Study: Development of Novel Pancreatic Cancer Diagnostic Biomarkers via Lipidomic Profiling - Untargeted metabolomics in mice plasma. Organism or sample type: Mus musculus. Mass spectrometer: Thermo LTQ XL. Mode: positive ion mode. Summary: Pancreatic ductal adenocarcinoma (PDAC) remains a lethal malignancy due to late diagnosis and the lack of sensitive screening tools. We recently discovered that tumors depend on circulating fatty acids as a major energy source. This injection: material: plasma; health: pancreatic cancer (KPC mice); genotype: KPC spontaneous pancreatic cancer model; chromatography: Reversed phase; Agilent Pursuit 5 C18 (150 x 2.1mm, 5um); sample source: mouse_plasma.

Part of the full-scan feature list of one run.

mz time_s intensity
171.098 711 5.4e5
522.558 723 1.0e6
544.540 723 5.4e5
171.098 735 5.1e5
282.174 741 4.7e5
83.046 743 6.2e5
157.083 748 1.4e6
282.174 750 4.6e5
393.296 756 7.4e5
606.652 763 5.6e5
282.174 765 5.0e5
83.046 766 6.0e5
79.075 768 5.3e5
171.098 770 5.0e5
115.014 777 6.2e5
259.189 784 1.5e6
104.106 789 6.6e5
115.014 799 6.0e5
369.350 802 5.2e6
695.571 802 3.4e6
534.528 803 3.0e6
533.524 806 8.5e6
83.046 833 6.2e5
79.075 853 5.0e5
171.098 854 5.1e5
83.046 859 6.5e5
158.963 860 4.8e5
550.589 862 4.9e5
83.046 869 6.1e5
79.075 869 5.0e5
365.301 873 1.0e6
171.098 874 5.1e5
158.963 876 4.9e5
158.963 882 4.3e5
393.296 883 7.1e5
83.046 883 5.5e5
282.174 894 5.8e5
393.295 919 5.9e5
671.571 928 4.9e6
393.296 928 5.4e5
369.350 937 6.0e6
209.051 949 1.1e6
561.555 962 1.6e6
83.046 971 6.1e5
282.174 981 5.9e5
301.140 983 8.0e6
281.171 983 4.0e6
413.264 983 2.2e6
185.092 983 1.5e6
158.963 985 5.9e5
171.098 990 4.8e5
414.267 1000 4.5e5
83.046 1002 5.9e5
393.296 1009 7.4e5
309.202 1010 9.4e5
115.014 1010 8.0e5
414.267 1010 4.8e5
171.098 1010 4.4e5
143.045 1022 1.2e6
171.098 1022 4.4e5
195.035 1035 7.9e5
466.532 1035 5.4e5
158.963 1052 2.4e6
90.976 1052 1.3e6
134.117 1052 5.2e5
118.122 1054 4.8e5
226.950 1054 3.5e6
83.046 1054 1.2e6
294.937 1054 7.1e5
362.925 1054 5.8e5
288.920 1059 3.7e5
220.933 1059 4.9e5
145.016 1065 6.0e6
189.096 1065 3.4e6
161.065 1065 8.7e5
177.042 1065 7.1e5
163.027 1065 4.2e5
274.974 1065 4.1e5
205.074 1065 5.4e6
129.039 1065 9.0e5
191.022 1065 7.5e5
191.072 1065 4.7e5
185.092 1072 4.1e5
115.360 1092 3.7e5
146.001 1092 3.2e5
115.366 1106 3.6e5
115.357 1118 3.9e5
115.360 1125 2.8e5
121.122 1130 1.5e7
115.360 1141 3.2e5
115.354 1145 3.4e5
115.344 1151 3.1e5
115.341 1171 2.8e5
205.085 1176 2.7e5
115.348 1177 3.5e5
115.338 1180 3.0e5
